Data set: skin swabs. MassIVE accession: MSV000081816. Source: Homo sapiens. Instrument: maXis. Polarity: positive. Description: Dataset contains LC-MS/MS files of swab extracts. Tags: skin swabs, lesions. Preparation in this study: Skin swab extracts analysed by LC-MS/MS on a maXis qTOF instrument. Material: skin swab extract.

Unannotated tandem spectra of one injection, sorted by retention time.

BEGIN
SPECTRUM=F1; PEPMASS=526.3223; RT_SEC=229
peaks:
80.053   17% / 87.047   12% / 89.042   11% / 89.061   38% / 113.060   9% / 133.085   100%
155.100   15% / 176.124   11% / 177.113   72% / 188.102   12% / 199.125   10% / 200.105   10%
203.125   9% / 210.118   19% / 212.135   9% / 215.128   13% / 221.137   50% / 251.151   10%
254.149   11% / 265.160   10% / 353.212   10% / 362.233   12%
END

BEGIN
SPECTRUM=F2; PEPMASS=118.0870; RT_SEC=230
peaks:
118.086   100%
END

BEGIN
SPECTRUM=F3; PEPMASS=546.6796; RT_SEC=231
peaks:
89.060   100% / 113.059   21% / 124.076   23% / 133.086   82% / 161.118   20% / 175.094   38%
177.111   79% / 178.117   41% / 205.143   29% / 219.119   24% / 221.136   46% / 256.161   22%
265.165   79% / 271.187   21% / 353.220   31% / 365.730   25% / 397.239   23% / 441.269   19%
499.349   28% / 503.288   19% / 544.329   19% / 544.410   36%
END

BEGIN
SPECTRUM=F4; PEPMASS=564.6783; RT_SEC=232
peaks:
89.059   54% / 90.063   9% / 102.066   8% / 117.093   6% / 133.086   91% / 134.089   12%
146.094   6% / 155.100   19% / 159.100   8% / 175.100   6% / 177.112   100% / 178.113   10%
199.127   11% / 221.137   48% / 232.127   8% / 243.153   12% / 265.158   18% / 266.165   7%
309.190   6% / 351.200   8% / 353.212   8% / 561.353   6%
END

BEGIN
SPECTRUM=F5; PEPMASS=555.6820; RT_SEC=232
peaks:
89.061   39% / 101.064   19% / 103.046   14% / 131.070   20% / 133.087   95% / 155.100   14%
169.108   18% / 177.112   41% / 179.057   14% / 221.141   100% / 233.067   16% / 239.122   16%
243.153   15% / 265.164   16% / 280.842   14% / 309.180   17% / 354.069   14% / 374.156   15%
413.207   16% / 521.293   16% / 525.286   15% / 529.325   21%
END

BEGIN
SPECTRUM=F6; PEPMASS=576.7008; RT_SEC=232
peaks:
87.044   12% / 89.062   33% / 102.066   10% / 113.058   8% / 117.091   9% / 124.081   23%
133.085   100% / 146.095   11% / 166.093   10% / 168.105   8% / 175.095   9% / 177.112   73%
221.140   42% / 230.164   7% / 232.128   10% / 239.149   11% / 243.152   12% / 265.165   21%
287.176   8% / 309.190   11% / 327.198   8% / 397.240   7%
END

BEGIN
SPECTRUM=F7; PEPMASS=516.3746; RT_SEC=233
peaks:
149.109   20% / 161.117   20% / 163.069   23% / 175.089   18% / 175.129   18% / 189.113   20%
191.131   20% / 198.077   18% / 228.126   19% / 233.069   28% / 265.168   19% / 352.133   24%
363.167   19% / 402.080   20% / 418.997   19% / 450.095   24% / 468.241   21% / 476.142   25%
480.067   24% / 499.339   28% / 513.728   23% / 516.374   100%
END

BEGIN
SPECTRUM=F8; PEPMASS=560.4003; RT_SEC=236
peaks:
117.089   15% / 131.070   17% / 133.086   15% / 155.068   15% / 161.117   16% / 177.111   12%
266.134   17% / 373.205   24% / 377.104   13% / 384.238   12% / 396.133   14% / 455.939   14%
485.349   18% / 526.285   11% / 540.351   14% / 541.288   14% / 543.383   45% / 544.373   26%
550.287   18% / 551.308   22% / 558.394   18% / 560.400   100%
END

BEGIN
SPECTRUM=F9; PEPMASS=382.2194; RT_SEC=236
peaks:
145.118   13% / 207.158   14% / 255.177   8% / 271.168   10% / 276.196   10% / 291.195   12%
297.192   10% / 304.148   12% / 319.200   10% / 321.683   16% / 345.167   15% / 345.226   11%
349.194   10% / 363.215   11% / 364.038   5% / 364.293   10% / 365.191   15% / 382.222   100%
END

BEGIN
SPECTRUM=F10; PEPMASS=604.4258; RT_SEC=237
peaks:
87.046   9% / 121.088   9% / 133.085   18% / 147.067   13% / 147.168   9% / 161.117   18%
165.093   12% / 217.115   9% / 247.093   12% / 257.814   11% / 306.216   10% / 315.143   9%
365.198   9% / 370.169   10% / 509.968   13% / 531.360   10% / 587.323   8% / 587.372   12%
587.412   12% / 588.408   29% / 598.344   10% / 604.427   100%
END

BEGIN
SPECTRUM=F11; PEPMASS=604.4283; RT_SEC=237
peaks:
95.054   21% / 103.075   19% / 133.083   77% / 147.098   47% / 168.936   19% / 177.115   71%
193.045   17% / 207.124   34% / 222.148   20% / 228.126   17% / 240.120   18% / 350.134   18%
371.183   38% / 443.205   18% / 467.316   23% / 504.308   19% / 510.848   21% / 560.995   16%
570.007   18% / 597.317   19% / 602.416   21% / 604.429   100%
END

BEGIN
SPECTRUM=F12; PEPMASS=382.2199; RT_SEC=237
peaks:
117.060   16% / 119.084   17% / 161.086   19% / 161.130   17% / 177.096   19% / 191.114   17%
195.100   15% / 210.107   27% / 239.154   17% / 253.077   17% / 255.176   16% / 270.077   16%
301.995   15% / 304.229   20% / 305.172   18% / 313.205   16% / 323.192   22% / 325.186   18%
331.195   21% / 349.223   18% / 364.238   19% / 382.221   100%
END

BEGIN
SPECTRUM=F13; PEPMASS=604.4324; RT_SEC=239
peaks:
89.056   43% / 161.116   36% / 186.924   27% / 190.094   55% / 263.155   63% / 313.184   36%
325.147   48% / 343.227   26% / 371.211   32% / 413.258   37% / 419.161   30% / 442.310   35%
483.876   30% / 510.368   30% / 539.085   38% / 544.128   45% / 548.029   34% / 571.829   30%
587.398   52% / 589.434   36% / 601.372   28% / 602.382   100%
END

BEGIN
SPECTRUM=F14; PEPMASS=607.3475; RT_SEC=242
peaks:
133.091   77% / 168.106   41% / 187.153   37% / 193.054   100% / 194.051   70% / 243.153   62%
261.130   40% / 263.156   35% / 273.091   46% / 275.122   37% / 281.101   54% / 283.196   42%
323.172   67% / 325.122   35% / 352.998   34% / 382.216   41% / 395.213   35% / 543.843   35%
567.916   37% / 588.141   33% / 589.835   43% / 605.423   36%
END

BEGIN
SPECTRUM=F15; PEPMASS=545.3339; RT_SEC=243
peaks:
89.060   78% / 102.068   15% / 124.083   10% / 133.086   100% / 139.049   9% / 146.093   32%
155.099   23% / 166.089   10% / 177.112   100% / 178.111   12% / 178.125   11% / 199.123   38%
207.048   12% / 219.127   10% / 221.137   73% / 243.151   10% / 254.146   10% / 311.178   9%
335.210   11% / 458.320   10% / 503.305   13% / 542.064   10%
END

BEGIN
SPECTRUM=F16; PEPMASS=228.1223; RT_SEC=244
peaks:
147.117   63% / 157.125   100% / 165.135   53% / 186.945   52% / 193.120   90% / 205.034   71%
END

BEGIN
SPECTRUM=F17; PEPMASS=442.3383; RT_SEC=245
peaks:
89.063   64% / 117.094   27% / 140.143   22% / 166.057   28% / 177.110   23% / 189.127   26%
193.048   50% / 193.142   32% / 210.192   24% / 221.142   33% / 233.170   36% / 258.078   23%
319.164   22% / 340.203   31% / 350.301   35% / 413.250   26% / 423.184   28% / 424.233   22%
425.319   99% / 432.283   28% / 440.226   100% / 442.339   28%
END

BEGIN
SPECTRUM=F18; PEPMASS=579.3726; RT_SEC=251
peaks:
89.058   8% / 99.029   7% / 177.109   10% / 225.107   5% / 253.166   7% / 281.093   5%
341.065   8% / 373.200   14% / 375.139   6% / 375.207   5% / 401.015   6% / 467.149   5%
472.088   5% / 487.223   6% / 520.337   8% / 540.147   9% / 542.007   6% / 542.295   7%
559.381   5% / 567.333   5% / 576.307   8% / 579.374   100%
END

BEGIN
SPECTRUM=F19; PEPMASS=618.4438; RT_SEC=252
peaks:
80.052   20% / 159.108   15% / 193.056   15% / 225.936   13% / 228.129   21% / 230.789   19%
249.167   18% / 287.952   18% / 307.214   15% / 311.945   13% / 314.947   13% / 335.207   16%
359.204   14% / 368.141   13% / 369.081   19% / 379.282   14% / 475.991   15% / 494.004   20%
540.015   28% / 581.326   16% / 601.415   31% / 618.443   100%
END

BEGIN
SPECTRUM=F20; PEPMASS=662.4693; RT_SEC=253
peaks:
89.056   22% / 89.071   18% / 131.068   18% / 187.142   25% / 209.103   29% / 226.074   21%
227.070   20% / 351.238   20% / 353.210   18% / 443.001   21% / 452.226   17% / 459.015   18%
497.202   33% / 524.952   22% / 547.254   19% / 587.073   24% / 601.072   18% / 602.469   18%
603.331   23% / 647.456   20% / 660.445   25% / 662.463   100%
END

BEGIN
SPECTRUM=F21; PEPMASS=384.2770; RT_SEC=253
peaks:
99.067   15% / 163.151   12% / 239.123   10% / 242.935   11% / 244.175   10% / 247.131   10%
257.190   11% / 271.144   9% / 276.211   10% / 281.185   8% / 284.082   13% / 320.194   14%
325.041   8% / 325.222   11% / 326.371   9% / 338.260   11% / 348.059   12% / 349.222   10%
350.200   11% / 365.197   12% / 367.205   26% / 384.273   100%
END

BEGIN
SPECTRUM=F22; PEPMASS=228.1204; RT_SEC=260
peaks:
110.104   51% / 147.119   100% / 163.148   34% / 195.010   40% / 204.970   61%
END

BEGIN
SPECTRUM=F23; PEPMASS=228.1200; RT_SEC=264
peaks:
149.059   18% / 155.143   22% / 158.192   13% / 175.146   24% / 204.965   26% / 209.147   31%
228.122   100%
END

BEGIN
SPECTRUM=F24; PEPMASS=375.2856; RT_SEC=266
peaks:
134.959   8% / 157.129   8% / 158.120   14% / 198.132   8% / 226.213   100% / 227.219   14%
252.168   8% / 265.960   9% / 282.059   11% / 284.217   10% / 293.215   10% / 303.182   8%
333.214   20% / 341.670   10% / 355.265   9% / 357.216   10% / 357.275   8% / 358.264   20%
359.265   11% / 373.194   13% / 373.313   12% / 375.283   85%
END

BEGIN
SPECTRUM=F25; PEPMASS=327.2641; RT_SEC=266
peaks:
97.077   6% / 107.083   5% / 123.112   5% / 138.055   3% / 199.111   4% / 257.077   8%
258.069   4% / 261.219   4% / 271.068   3% / 273.192   3% / 283.229   3% / 284.961   6%
288.942   2% / 290.088   4% / 291.198   5% / 293.213   2% / 304.932   3% / 311.217   5%
325.746   3% / 327.262   100%
END

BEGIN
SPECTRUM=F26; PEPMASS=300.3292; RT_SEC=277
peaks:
145.124   11% / 179.141   8% / 189.055   6% / 232.055   11% / 232.146   7% / 241.234   6%
257.209   9% / 258.249   9% / 265.157   14% / 278.808   3% / 282.089   9% / 282.278   8%
283.196   9% / 298.240   13% / 300.326   100%
END

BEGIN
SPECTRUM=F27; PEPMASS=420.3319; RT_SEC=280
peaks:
146.079   6% / 161.018   7% / 170.121   6% / 173.132   5% / 187.151   5% / 224.155   5%
256.261   5% / 269.189   4% / 270.041   5% / 270.242   100% / 271.247   21% / 275.127   4%
283.204   5% / 289.142   4% / 291.103   8% / 318.291   4% / 330.271   5% / 360.216   5%
379.880   5% / 381.208   4% / 418.225   5% / 420.333   33%
END

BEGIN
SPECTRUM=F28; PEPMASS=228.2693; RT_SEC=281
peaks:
96.959   1% / 145.960   1% / 183.119   1% / 186.089   2% / 195.167   2% / 201.169   1%
204.965   1% / 228.268   100%
END

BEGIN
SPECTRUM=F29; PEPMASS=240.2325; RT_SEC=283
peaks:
101.061   10% / 163.113   14% / 163.146   12% / 172.119   13% / 190.103   13% / 199.102   11%
201.078   8% / 208.107   14% / 221.155   14% / 226.214   8% / 240.232   100%
END

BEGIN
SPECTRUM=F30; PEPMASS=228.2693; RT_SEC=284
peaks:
95.089   2% / 173.082   2% / 188.989   1% / 198.037   3% / 228.268   100%
END

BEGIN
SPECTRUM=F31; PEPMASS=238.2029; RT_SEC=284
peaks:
85.102   100% / 133.088   48% / 170.012   84% / 180.147   67% / 185.132   64% / 193.051   68%
219.141   57% / 221.155   16%
END

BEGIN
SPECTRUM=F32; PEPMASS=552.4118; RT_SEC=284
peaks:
115.960   8% / 133.076   5% / 191.139   5% / 199.123   5% / 228.115   14% / 238.188   6%
254.210   5% / 255.219   5% / 296.188   6% / 332.282   7% / 359.225   6% / 359.297   5%
360.187   6% / 384.218   8% / 392.684   5% / 394.149   5% / 471.494   5% / 489.695   7%
533.350   5% / 536.396   6% / 546.047   5% / 552.409   100%
END

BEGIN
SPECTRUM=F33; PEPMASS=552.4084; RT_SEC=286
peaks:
117.053   18% / 131.106   16% / 147.105   20% / 189.109   15% / 219.025   18% / 228.119   100%
229.113   20% / 274.857   21% / 299.205   17% / 307.136   16% / 345.207   17% / 393.230   15%
416.288   18% / 419.289   17% / 443.697   16% / 461.997   15% / 471.277   14% / 475.339   15%
481.255   15% / 495.486   19% / 550.298   16% / 552.406   76%
END

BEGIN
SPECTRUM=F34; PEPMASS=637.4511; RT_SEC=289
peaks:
89.060   67% / 113.062   38% / 133.085   70% / 178.064   32% / 193.053   63% / 193.120   34%
205.147   40% / 242.117   33% / 249.173   33% / 271.214   37% / 272.262   51% / 273.222   35%
294.244   41% / 307.190   49% / 317.212   58% / 318.219   95% / 319.130   42% / 319.226   100%
385.091   48% / 597.194   40% / 632.090   37% / 635.338   33%
END

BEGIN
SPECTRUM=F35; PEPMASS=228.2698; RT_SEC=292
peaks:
109.095   2% / 145.088   1% / 151.038   2% / 186.960   2% / 217.984   1% / 226.220   3%
228.268   100%
END

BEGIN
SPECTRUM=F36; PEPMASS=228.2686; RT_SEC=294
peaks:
209.153   1% / 211.124   2% / 228.269   100%
END

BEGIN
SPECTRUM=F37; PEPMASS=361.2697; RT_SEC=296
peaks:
119.084   3% / 137.133   3% / 184.173   4% / 188.131   4% / 204.064   3% / 212.235   6%
226.217   100% / 227.217   24% / 228.222   3% / 228.924   3% / 229.120   4% / 247.070   3%
287.275   5% / 301.222   3% / 318.675   5% / 319.130   3% / 319.226   4% / 320.235   5%
345.323   4% / 358.370   6% / 359.222   7% / 361.268   15%
END

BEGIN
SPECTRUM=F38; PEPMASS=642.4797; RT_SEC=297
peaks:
87.046   7% / 110.035   10% / 131.071   10% / 133.086   17% / 177.114   16% / 199.094   9%
237.071   10% / 242.247   14% / 289.214   9% / 347.181   9% / 354.226   16% / 384.238   7%
402.320   8% / 418.364   7% / 439.204   8% / 465.866   7% / 497.228   8% / 503.325   7%
527.124   8% / 640.419   11% / 640.466   12% / 642.475   100%
END

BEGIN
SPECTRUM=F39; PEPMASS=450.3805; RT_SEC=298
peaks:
109.098   9% / 118.089   7% / 125.095   9% / 177.953   3% / 183.166   9% / 212.237   25%
230.244   12% / 243.206   7% / 261.186   13% / 278.252   10% / 291.133   6% / 335.189   7%
336.093   12% / 344.320   4% / 352.220   3% / 412.105   6% / 412.272   15% / 413.197   4%
413.303   6% / 446.918   2% / 448.326   6% / 450.376   100%
END

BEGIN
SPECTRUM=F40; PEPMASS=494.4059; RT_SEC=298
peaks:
89.059   11% / 117.055   12% / 129.057   11% / 177.111   11% / 177.128   10% / 212.242   14%
213.234   7% / 228.283   10% / 231.029   7% / 260.168   8% / 283.185   8% / 285.109   7%
297.187   7% / 298.188   9% / 346.692   14% / 354.216   7% / 359.252   8% / 392.289   8%
447.290   10% / 492.396   8% / 492.736   10% / 494.412   100%
END

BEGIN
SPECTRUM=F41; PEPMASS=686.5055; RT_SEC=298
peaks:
104.059   42% / 133.086   65% / 177.123   100% / 203.131   43% / 205.082   39% / 206.062   63%
226.078   45% / 230.248   42% / 264.174   48% / 265.164   40% / 317.213   38% / 341.059   36%
418.198   37% / 423.145   43% / 429.124   45% / 443.056   41% / 459.277   43% / 466.873   44%
480.271   52% / 482.545   42% / 518.302   50% / 652.104   35%
END

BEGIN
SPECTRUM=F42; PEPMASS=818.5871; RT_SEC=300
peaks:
147.068   62% / 159.095   66% / 217.093   55% / 231.059   51% / 231.249   50% / 288.176   56%
304.953   66% / 327.195   56% / 333.170   59% / 398.187   54% / 472.239   51% / 476.357   58%
482.259   55% / 492.403   50% / 503.281   55% / 550.419   60% / 643.230   49% / 655.528   52%
784.093   58% / 784.419   61% / 786.421   75% / 791.010   100%
END

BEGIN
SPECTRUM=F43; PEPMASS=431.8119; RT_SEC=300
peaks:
107.067   34% / 119.083   36% / 145.085   31% / 193.051   43% / 200.933   30% / 228.119   100%
231.252   35% / 251.126   27% / 269.080   26% / 282.043   27% / 288.149   26% / 305.162   34%
311.340   32% / 348.270   33% / 376.221   26% / 407.281   30% / 412.200   43% / 415.264   33%
429.213   67% / 429.281   82% / 430.210   26% / 430.276   26%
END

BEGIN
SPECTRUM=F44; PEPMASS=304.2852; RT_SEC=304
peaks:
95.084   17% / 119.085   12% / 122.080   13% / 137.064   14% / 147.062   11% / 149.013   10%
149.126   8% / 157.102   13% / 161.094   11% / 223.139   5% / 241.220   8% / 256.267   7%
260.242   12% / 269.192   16% / 270.192   10% / 283.145   7% / 285.183   16% / 304.288   100%
END

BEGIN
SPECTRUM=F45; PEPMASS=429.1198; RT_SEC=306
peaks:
83.083   16% / 109.065   15% / 161.095   13% / 191.036   13% / 193.051   20% / 226.108   14%
231.133   12% / 232.152   13% / 237.079   20% / 254.249   18% / 269.183   12% / 281.031   12%
283.188   17% / 322.199   20% / 341.135   21% / 342.079   13% / 346.131   20% / 369.083   17%
369.247   17% / 385.094   57% / 411.462   14% / 429.115   100%
END

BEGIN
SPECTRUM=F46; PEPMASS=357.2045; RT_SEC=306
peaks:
85.027   66% / 97.095   39% / 132.064   38% / 160.121   46% / 163.114   39% / 168.960   38%
213.189   35% / 245.098   44% / 260.058   26% / 274.222   8% / 275.170   50% / 277.219   35%
285.118   28% / 311.203   18% / 314.093   25% / 315.280   11% / 333.292   25% / 337.227   38%
341.216   43% / 355.153   17% / 355.220   100% / 355.294   48%
END

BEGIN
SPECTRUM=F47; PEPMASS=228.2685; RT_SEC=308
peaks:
149.060   3% / 163.905   4% / 190.089   6% / 228.268   100%
END

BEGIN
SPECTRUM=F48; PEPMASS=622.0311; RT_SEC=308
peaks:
110.037   7% / 121.069   6% / 133.086   15% / 175.098   5% / 184.057   9% / 194.981   6%
227.926   8% / 287.952   7% / 373.969   6% / 396.948   7% / 399.092   6% / 400.259   6%
411.976   6% / 434.994   5% / 475.990   8% / 540.001   12% / 558.003   7% / 558.096   6%
584.088   6% / 585.134   6% / 620.411   6% / 622.032   100%
END

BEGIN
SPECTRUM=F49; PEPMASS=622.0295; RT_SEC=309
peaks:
133.083   9% / 147.103   6% / 157.088   5% / 177.115   7% / 199.093   5% / 205.167   6%
227.924   5% / 228.129   6% / 274.952   9% / 289.945   6% / 329.962   6% / 335.215   5%
366.249   5% / 418.974   6% / 443.088   5% / 477.975   5% / 504.316   5% / 540.008   7%
565.081   5% / 619.406   9% / 620.393   10% / 622.031   100%
END

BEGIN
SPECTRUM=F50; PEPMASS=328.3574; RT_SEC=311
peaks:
125.131   5% / 129.067   1% / 146.106   5% / 176.993   7% / 204.804   4% / 225.123   6%
227.193   3% / 235.103   5% / 277.159   4% / 285.191   7% / 294.218   3% / 299.267   3%
307.129   1% / 311.153   5% / 312.232   4% / 319.110   4% / 326.342   14% / 328.358   100%
END

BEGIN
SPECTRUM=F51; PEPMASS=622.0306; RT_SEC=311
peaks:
103.039   6% / 117.050   5% / 219.064   6% / 227.935   5% / 235.160   5% / 270.913   5%
272.090   6% / 315.720   5% / 317.211   7% / 331.953   5% / 340.098   5% / 374.456   5%
379.187   6% / 395.260   5% / 456.156   6% / 503.295   5% / 539.999   6% / 541.001   6%
605.288   5% / 619.399   11% / 620.398   9% / 622.030   100%
END

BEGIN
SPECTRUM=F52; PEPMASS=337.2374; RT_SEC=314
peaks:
103.037   34% / 121.063   23% / 121.104   30% / 151.107   33% / 151.139   39% / 154.131   42%
193.117   28% / 233.152   25% / 243.211   23% / 256.212   39% / 273.209   28% / 275.196   18%
279.186   27% / 283.200   24% / 291.229   27% / 297.120   18% / 299.164   30% / 301.210   20%
319.219   52% / 320.226   27% / 335.150   34% / 335.222   100%
END

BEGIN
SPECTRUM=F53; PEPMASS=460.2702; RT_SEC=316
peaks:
119.084   44% / 140.068   21% / 146.110   44% / 177.113   19% / 199.144   32% / 213.931   35%
220.144   26% / 224.073   19% / 225.041   28% / 254.192   19% / 261.096   24% / 265.158   26%
297.250   30% / 337.105   27% / 357.076   30% / 379.048   19% / 384.160   29% / 415.212   100%
416.212   45% / 441.346   22% / 443.230   23% / 458.175   21%
END

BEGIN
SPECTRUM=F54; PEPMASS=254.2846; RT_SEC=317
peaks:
121.097   18% / 135.118   14% / 139.110   13% / 169.132   18% / 219.080   9% / 219.188   6%
235.121   13% / 254.284   100%
END

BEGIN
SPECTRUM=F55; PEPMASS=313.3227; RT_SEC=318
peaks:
85.102   4% / 142.096   7% / 143.008   6% / 149.058   7% / 155.177   4% / 187.146   6%
233.067   3% / 268.103   4% / 268.263   100% / 269.189   4% / 269.262   4% / 269.293   4%
269.758   2% / 270.263   4% / 271.978   3% / 277.212   5% / 311.183   3% / 311.261   8%
313.321   100%
END

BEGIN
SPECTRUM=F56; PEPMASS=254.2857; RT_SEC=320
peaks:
155.077   11% / 161.054   3% / 173.127   7% / 212.235   7% / 229.959   6% / 254.282   100%
END

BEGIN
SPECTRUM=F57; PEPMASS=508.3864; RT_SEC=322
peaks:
94.083   15% / 146.102   13% / 184.111   15% / 193.063   18% / 232.130   12% / 270.244   23%
294.201   14% / 297.169   13% / 314.258   28% / 315.274   23% / 325.141   27% / 326.222   13%
358.294   100% / 359.297   24% / 364.191   18% / 402.322   45% / 428.338   18% / 446.351   46%
473.344   15% / 490.387   29% / 506.320   14% / 508.390   66%
END

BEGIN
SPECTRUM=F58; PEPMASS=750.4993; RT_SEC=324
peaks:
133.083   5% / 305.154   4% / 333.205   5% / 337.249   4% / 359.233   4% / 377.105   5%
384.177   6% / 387.146   6% / 395.193   4% / 403.191   5% / 405.225   4% / 413.150   4%
417.170   4% / 433.304   5% / 465.226   4% / 490.369   5% / 515.162   6% / 715.488   4%
734.108   4% / 747.974   4% / 748.558   5% / 750.497   100%
END

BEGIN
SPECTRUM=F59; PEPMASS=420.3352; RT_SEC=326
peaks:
113.961   16% / 132.097   9% / 137.132   16% / 176.972   12% / 183.173   8% / 187.138   8%
189.031   9% / 221.119   9% / 226.217   100% / 227.215   18% / 272.139   7% / 283.235   8%
285.995   8% / 314.179   6% / 329.177   8% / 339.265   9% / 347.135   9% / 357.209   9%
373.138   7% / 395.102   8% / 418.116   6% / 420.337   51%
END

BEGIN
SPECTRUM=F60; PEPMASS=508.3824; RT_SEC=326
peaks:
87.046   13% / 109.098   11% / 133.085   11% / 144.079   14% / 183.144   10% / 190.086   12%
191.142   12% / 201.058   9% / 226.217   100% / 228.254   9% / 244.125   12% / 267.163   14%
285.122   9% / 305.221   9% / 326.230   20% / 342.268   10% / 426.138   9% / 451.023   10%
464.356   20% / 492.364   10% / 501.323   14% / 508.387   39%
END

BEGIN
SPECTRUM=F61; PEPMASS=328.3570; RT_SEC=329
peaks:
183.137   5% / 193.197   6% / 226.215   35% / 227.157   7% / 227.218   6% / 228.287   1%
248.259   7% / 251.177   4% / 254.255   7% / 267.188   5% / 268.260   10% / 275.201   5%
294.220   5% / 299.273   7% / 310.244   4% / 325.865   4% / 326.147   7% / 326.348   48%
328.358   100%
END

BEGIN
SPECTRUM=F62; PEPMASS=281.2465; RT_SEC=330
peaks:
83.085   66% / 153.128   41% / 173.136   80% / 179.178   68% / 208.183   76% / 221.116   57%
221.228   60% / 237.162   50% / 240.268   39% / 245.221   84% / 249.740   13% / 265.159   63%
265.191   52% / 265.270   64% / 281.248   100%
END

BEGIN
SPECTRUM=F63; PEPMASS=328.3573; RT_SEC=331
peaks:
105.063   4% / 109.100   3% / 197.111   2% / 201.100   4% / 231.099   1% / 252.122   2%
257.173   3% / 265.850   1% / 268.266   4% / 268.303   3% / 285.133   5% / 285.276   4%
286.281   4% / 288.155   4% / 293.153   2% / 293.179   4% / 308.184   3% / 322.747   2%
326.168   2% / 326.345   16% / 326.747   1% / 328.358   100%
END
